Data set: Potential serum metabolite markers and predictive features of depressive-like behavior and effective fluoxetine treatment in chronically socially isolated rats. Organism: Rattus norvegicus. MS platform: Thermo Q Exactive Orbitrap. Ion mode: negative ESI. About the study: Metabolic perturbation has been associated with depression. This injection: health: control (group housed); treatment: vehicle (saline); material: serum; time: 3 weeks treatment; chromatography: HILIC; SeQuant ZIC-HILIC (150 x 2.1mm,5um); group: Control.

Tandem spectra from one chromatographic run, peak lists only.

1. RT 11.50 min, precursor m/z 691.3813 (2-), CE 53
strong (>30%): 112.9871
medium (5-30%): 180.9739 248.9611 316.9479 384.9343 452.9218 520.9117 588.8995 656.8856 724.8756 792.8540 860.8571 875.9533

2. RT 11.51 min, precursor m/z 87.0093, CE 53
strong (>30%): 87.0094
medium (5-30%): 59.5010 59.7896 62.8309 63.9850 79.9472 80.7089

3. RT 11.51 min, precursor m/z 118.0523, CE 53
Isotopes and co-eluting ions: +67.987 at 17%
strong (>30%): 72.0092 74.0249
medium (5-30%): 91.9736 118.0524

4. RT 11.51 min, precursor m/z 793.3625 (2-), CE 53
strong (>30%): 112.9871 520.9107 588.8982 656.8868
medium (5-30%): 180.9737 248.9609 316.9477 384.9354 452.9223 724.8737 860.8508 928.8307 996.8289 1064.8097
weak (<5%): 1132.8073

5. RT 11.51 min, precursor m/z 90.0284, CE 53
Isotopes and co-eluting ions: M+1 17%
strong (>30%): 90.0284
medium (5-30%): 57.0778
weak (<5%): 56.3983

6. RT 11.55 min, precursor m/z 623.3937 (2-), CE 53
strong (>30%): 91.9739 97.8080 106.4667 110.6923 112.9868 131.6993 178.9918 183.1793 205.5352 237.4041 244.3486 381.2275 407.5699 569.0209 660.2526 770.2612

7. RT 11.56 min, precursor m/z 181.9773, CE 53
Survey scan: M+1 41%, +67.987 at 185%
strong (>30%): 91.9736 113.0809 129.6683 179.3108
medium (5-30%): 50.7020 53.1186 53.6139 60.8805 64.3762

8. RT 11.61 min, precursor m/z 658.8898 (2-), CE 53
strong (>30%): 112.9870 522.9152
medium (5-30%): 114.9916 131.4784 134.2994 197.6165 342.1133 384.9353 386.9385 442.9385 454.9227 791.4084 977.8046 1258.9493

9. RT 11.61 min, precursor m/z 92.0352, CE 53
strong (>30%): 92.0353
medium (5-30%): 55.8382 64.7857 68.0916

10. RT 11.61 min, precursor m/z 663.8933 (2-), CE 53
strong (>30%): 251.0568 293.2875 484.7642 683.5062 776.4052 839.7417 937.5679

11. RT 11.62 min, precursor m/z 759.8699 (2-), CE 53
strong (>30%): 112.9870
medium (5-30%): 113.9905 157.6644 171.6091 180.9746 234.2446 248.9589 656.8936 793.8718 930.8294

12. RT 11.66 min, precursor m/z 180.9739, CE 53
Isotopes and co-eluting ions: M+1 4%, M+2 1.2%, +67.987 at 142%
strong (>30%): 112.9871
medium (5-30%): 84.9916 91.9747
weak (<5%): 102.0201

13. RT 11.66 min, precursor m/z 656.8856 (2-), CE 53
strong (>30%): 112.9872 520.9102
medium (5-30%): 316.9474 384.9355 452.9229 588.8983
weak (<5%): 180.9739

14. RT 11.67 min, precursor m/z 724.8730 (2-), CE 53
strong (>30%): 112.9871 452.9230 588.8983
medium (5-30%): 180.9738 316.9476 384.9353 520.9102 656.8871
weak (<5%): 248.9602 724.8749

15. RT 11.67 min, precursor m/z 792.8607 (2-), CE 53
strong (>30%): 112.9871 520.9100 588.8984 656.8861
medium (5-30%): 180.9738 248.9595 316.9457 384.9355 452.9226 724.8731 792.8605 1064.8002
weak (<5%): 860.8502 996.8265

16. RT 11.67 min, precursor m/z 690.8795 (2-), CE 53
strong (>30%): 112.9871
medium (5-30%): 180.9743 248.9607 316.9482 384.9355 452.9228 520.9080 588.8990 656.8865 724.8705 792.8515 860.8491 953.8387
weak (<5%): 134.0615 144.3488 220.8319 252.4650 263.0951

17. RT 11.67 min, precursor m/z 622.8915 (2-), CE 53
strong (>30%): 88.4606 96.2531 99.6899 100.1438 100.2127 153.5626 172.7119 205.1273 497.2451 960.9389

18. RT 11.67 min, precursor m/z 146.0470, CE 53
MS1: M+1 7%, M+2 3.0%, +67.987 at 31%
strong (>30%): 102.0572 128.0368 146.0471

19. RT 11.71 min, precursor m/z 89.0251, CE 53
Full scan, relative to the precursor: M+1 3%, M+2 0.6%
strong (>30%): 89.0252
weak (<5%): 71.0141 87.0094

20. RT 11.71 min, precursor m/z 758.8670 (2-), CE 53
strong (>30%): 112.9869
medium (5-30%): 180.9740 248.9611 316.9490 384.9364 452.9252 520.9146 656.8905 724.8727 792.8641 860.8522 996.8168 1064.8215
weak (<5%): 588.8971 896.1735 928.8346 1217.8289

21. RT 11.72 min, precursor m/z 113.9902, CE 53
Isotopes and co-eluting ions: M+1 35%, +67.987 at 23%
strong (>30%): 60.1787 68.3145 69.6484 77.1680 83.4673 110.1841

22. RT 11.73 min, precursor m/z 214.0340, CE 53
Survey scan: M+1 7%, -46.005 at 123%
strong (>30%): 102.0574 128.0369 146.0471 168.0289
medium (5-30%): 72.9416 91.9752 100.0415 168.9471
weak (<5%): 65.0023

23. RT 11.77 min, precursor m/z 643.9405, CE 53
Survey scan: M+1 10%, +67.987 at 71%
strong (>30%): 100.0414 168.0289 236.0158
medium (5-30%): 91.9765 112.9873 140.0344 371.9903 507.9667 575.9571
weak (<5%): 91.9711 186.8615 193.7741

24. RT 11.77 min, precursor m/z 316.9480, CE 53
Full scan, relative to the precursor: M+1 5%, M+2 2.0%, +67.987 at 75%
strong (>30%): 91.9729 112.9871 113.9904 138.8793 178.2131 182.8585
medium (5-30%): 65.9844

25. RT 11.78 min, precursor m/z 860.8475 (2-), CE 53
strong (>30%): 588.8986 656.8865 724.8745 792.8629
medium (5-30%): 180.9741 248.9604 316.9464 384.9352 452.9232 520.9099 860.8475 928.8307 996.8256 1064.8146 1132.8025 1200.7861 1268.7686 1336.7671

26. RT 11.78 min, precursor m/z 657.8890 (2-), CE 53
strong (>30%): 112.9870 113.9907 521.9138
medium (5-30%): 91.9731 100.0411 147.9819 236.0166 384.9380 385.9391 417.7796 452.9240 453.9249 520.9110 589.9042 795.4863 799.7541 997.1257 1221.6967

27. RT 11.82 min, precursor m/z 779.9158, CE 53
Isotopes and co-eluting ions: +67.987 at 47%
strong (>30%): 91.9713 91.9769 100.0416 168.0284 236.0161
medium (5-30%): 643.9354

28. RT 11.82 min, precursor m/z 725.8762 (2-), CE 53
strong (>30%): 112.9871 589.9013
medium (5-30%): 100.2213 113.9908 180.9732 248.9605 263.4517 319.6825 452.9231 453.9262 521.9153 580.0089 588.9003 657.8864 676.2109 728.1812 770.7787 1071.4930

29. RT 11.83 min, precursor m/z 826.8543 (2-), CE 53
strong (>30%): 180.9744 248.9608 384.9369 509.2340 509.4047 520.9101 588.9009 656.8828 792.8661 860.8474 928.8428 996.8289 1064.8075 1132.7897 1200.7893 1268.7548 1269.8790 1288.3246

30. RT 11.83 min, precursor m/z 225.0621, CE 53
strong (>30%): 735.7280 799.2813 1220.3606 2507.2434

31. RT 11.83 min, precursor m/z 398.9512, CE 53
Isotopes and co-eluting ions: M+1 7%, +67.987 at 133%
strong (>30%): 75.9959 79.9225 112.9873 153.0747 222.1165 230.7785

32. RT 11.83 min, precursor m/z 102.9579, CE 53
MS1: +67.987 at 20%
strong (>30%): 57.0343 59.0138 73.0298 94.1287
medium (5-30%): 75.1090

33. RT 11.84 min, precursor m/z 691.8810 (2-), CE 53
strong (>30%): 100.4008 100.7153 112.9873 150.7341 160.5864 204.1940 387.4687 395.7608 401.5275 511.3794 512.9995 679.3931 764.5179

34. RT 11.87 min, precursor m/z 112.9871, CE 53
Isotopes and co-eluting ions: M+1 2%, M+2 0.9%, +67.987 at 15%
strong (>30%): 84.9914 85.7345 112.9876

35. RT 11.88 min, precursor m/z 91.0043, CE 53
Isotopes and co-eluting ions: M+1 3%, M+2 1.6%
strong (>30%): 54.6933 56.7011 65.0402 67.9008

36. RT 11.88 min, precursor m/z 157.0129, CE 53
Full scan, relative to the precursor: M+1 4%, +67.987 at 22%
strong (>30%): 89.0251

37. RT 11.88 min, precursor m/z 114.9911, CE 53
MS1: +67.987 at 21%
strong (>30%): 64.5873 71.5790 86.2155 92.7766

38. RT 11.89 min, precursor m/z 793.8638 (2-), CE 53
strong (>30%): 112.9873 521.9157 1396.8160
medium (5-30%): 113.9898 128.0378 254.9943 653.8650 657.8952 753.9431 764.0907 913.7549 1432.5789

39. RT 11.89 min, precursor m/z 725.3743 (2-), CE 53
strong (>30%): 112.9871 588.8983
medium (5-30%): 316.9488 384.9359 452.9236 520.9103 656.8864
weak (<5%): 180.9745 248.9609

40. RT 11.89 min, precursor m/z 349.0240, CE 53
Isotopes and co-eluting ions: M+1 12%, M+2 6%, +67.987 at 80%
strong (>30%): 91.9775 127.0529 145.0632 213.0513
medium (5-30%): 91.9716

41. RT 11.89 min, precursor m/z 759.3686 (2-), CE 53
strong (>30%): 112.9871
medium (5-30%): 120.4825 180.9743 187.2634 323.0133 384.9365 466.6990 499.1398 520.9119 558.4978 562.5161 630.9938 792.8732 860.8566 996.8275 1458.1637

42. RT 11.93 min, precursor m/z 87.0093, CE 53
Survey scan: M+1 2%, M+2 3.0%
strong (>30%): 87.0092
medium (5-30%): 58.1064 60.0958

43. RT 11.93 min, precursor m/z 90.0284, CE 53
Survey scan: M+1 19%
strong (>30%): 90.0284
medium (5-30%): 87.5921
weak (<5%): 58.8607

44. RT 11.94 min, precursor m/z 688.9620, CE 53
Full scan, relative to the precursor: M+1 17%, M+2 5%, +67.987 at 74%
strong (>30%): 112.9872 145.0631 167.0451
medium (5-30%): 50.9040 92.0086 127.0525 235.0319 316.9476 400.4528 439.3453 439.5022 441.0536 452.9244 506.9857 552.9904 642.9557

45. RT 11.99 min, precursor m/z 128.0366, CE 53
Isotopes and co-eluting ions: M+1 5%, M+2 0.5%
strong (>30%): 128.0368
weak (<5%): 57.9362 82.0302 89.9883 91.9735 110.0454

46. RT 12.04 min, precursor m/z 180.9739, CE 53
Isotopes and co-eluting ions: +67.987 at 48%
strong (>30%): 52.9472 57.1718 68.5312 68.8828 71.2824 86.1614 91.1738 91.6803 91.9732 111.7286 151.3879 161.2681 176.6512

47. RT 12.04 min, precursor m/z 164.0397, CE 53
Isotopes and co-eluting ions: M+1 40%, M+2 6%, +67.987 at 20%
strong (>30%): 60.9753 63.9624 76.9705 79.9577 100.0417 164.0400
medium (5-30%): 72.0092 72.0994 149.0161 162.0901

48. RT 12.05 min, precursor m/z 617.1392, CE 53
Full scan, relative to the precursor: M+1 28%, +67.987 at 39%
strong (>30%): 145.0631
medium (5-30%): 84.0462 91.9750 111.0157 125.0501 127.0530 128.0374 129.9868 144.9452 178.9586 189.8119 210.1588 213.0508 381.1002 480.0993

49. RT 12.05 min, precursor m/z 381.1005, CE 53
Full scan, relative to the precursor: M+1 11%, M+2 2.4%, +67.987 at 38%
strong (>30%): 127.0525 145.0633 146.0668 314.1166
medium (5-30%): 74.0251 85.0502 91.9768 128.0558 214.0539

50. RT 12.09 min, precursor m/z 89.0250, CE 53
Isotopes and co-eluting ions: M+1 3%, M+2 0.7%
strong (>30%): 89.0251
weak (<5%): 71.0139 87.0093

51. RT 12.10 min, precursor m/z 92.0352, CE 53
strong (>30%): 92.0353
medium (5-30%): 64.6542 69.4491 69.8197 86.5886

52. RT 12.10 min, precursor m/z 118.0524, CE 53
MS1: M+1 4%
strong (>30%): 72.0092 74.0249 118.0526
medium (5-30%): 66.8912

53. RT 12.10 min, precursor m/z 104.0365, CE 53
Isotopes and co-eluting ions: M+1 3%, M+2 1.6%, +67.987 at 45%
strong (>30%): 72.0092 74.0249 104.0365

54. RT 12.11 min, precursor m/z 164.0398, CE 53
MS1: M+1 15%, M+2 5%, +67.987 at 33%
strong (>30%): 75.0088
medium (5-30%): 59.0136 72.9930 75.8885

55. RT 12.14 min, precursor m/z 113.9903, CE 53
strong (>30%): 70.0299 91.9743
medium (5-30%): 62.9104 71.0140

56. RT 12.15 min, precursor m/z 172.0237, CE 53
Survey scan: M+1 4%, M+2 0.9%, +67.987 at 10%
strong (>30%): 74.0249 104.0365
medium (5-30%): 72.0092

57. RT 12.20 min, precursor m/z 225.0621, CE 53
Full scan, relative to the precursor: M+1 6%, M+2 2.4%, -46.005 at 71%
strong (>30%): 58.8185 62.2810 66.8320 73.0402 75.6159 76.0486 87.7714 123.8898 166.2758

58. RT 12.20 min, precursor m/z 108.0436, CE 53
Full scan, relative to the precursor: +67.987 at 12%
strong (>30%): 75.0131 77.0288 108.0438

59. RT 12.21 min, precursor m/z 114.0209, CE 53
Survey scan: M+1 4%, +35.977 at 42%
strong (>30%): 70.0300
medium (5-30%): 71.0140 72.0091 91.9767 114.0209

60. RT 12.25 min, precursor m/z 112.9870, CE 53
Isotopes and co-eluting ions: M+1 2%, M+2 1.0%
strong (>30%): 68.9958
medium (5-30%): 85.0302 95.0260 96.0100

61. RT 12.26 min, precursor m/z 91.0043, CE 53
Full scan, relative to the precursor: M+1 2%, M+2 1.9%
strong (>30%): 52.2931 54.5061 59.1865 60.1623 66.0844 71.2129 80.6354 87.4237

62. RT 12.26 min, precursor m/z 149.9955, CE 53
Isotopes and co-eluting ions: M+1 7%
strong (>30%): 91.9756 93.8805 115.0436 119.1308 142.0012 149.9959

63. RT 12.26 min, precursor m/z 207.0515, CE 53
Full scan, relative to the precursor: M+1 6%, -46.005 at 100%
strong (>30%): 57.9659 96.1125 101.1175 109.0303 118.1212

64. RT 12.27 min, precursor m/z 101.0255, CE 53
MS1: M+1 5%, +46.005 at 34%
strong (>30%): 59.0137 73.0296 85.1161 91.9758 101.0257
medium (5-30%): 61.9092

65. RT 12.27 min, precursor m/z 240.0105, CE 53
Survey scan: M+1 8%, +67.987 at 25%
strong (>30%): 74.0250 104.0367
medium (5-30%): 55.0227 65.9862 91.9732 117.8815 167.0215 172.0236

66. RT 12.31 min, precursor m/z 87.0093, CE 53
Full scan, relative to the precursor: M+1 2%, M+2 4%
strong (>30%): 87.0094
medium (5-30%): 51.4762 59.0140 81.3995

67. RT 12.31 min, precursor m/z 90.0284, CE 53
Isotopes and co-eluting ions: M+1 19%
strong (>30%): 90.0286
weak (<5%): 64.7110 87.6344

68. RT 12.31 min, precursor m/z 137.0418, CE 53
strong (>30%): 92.0482 137.0422
medium (5-30%): 74.0240 93.0354 119.0182

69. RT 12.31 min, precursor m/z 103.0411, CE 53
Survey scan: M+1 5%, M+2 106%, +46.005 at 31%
strong (>30%): 57.0345 59.0137 73.0297 103.0414
medium (5-30%): 75.0213

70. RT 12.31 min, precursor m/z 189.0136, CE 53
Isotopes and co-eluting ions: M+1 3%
strong (>30%): 61.9884
weak (<5%): 88.9526 113.1119 130.1107

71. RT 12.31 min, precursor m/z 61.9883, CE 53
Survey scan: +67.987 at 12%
strong (>30%): 61.9884

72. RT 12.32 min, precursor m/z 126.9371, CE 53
strong (>30%): 53.6632 69.6865 72.4615 79.3369 82.9465 84.8075 107.6980

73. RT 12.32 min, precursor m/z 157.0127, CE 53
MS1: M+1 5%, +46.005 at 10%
strong (>30%): 89.0251
medium (5-30%): 72.4069 75.7345 128.5703 134.8060

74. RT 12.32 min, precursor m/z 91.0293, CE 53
strong (>30%): 63.6909 66.9613 73.3525 88.0690 91.0293
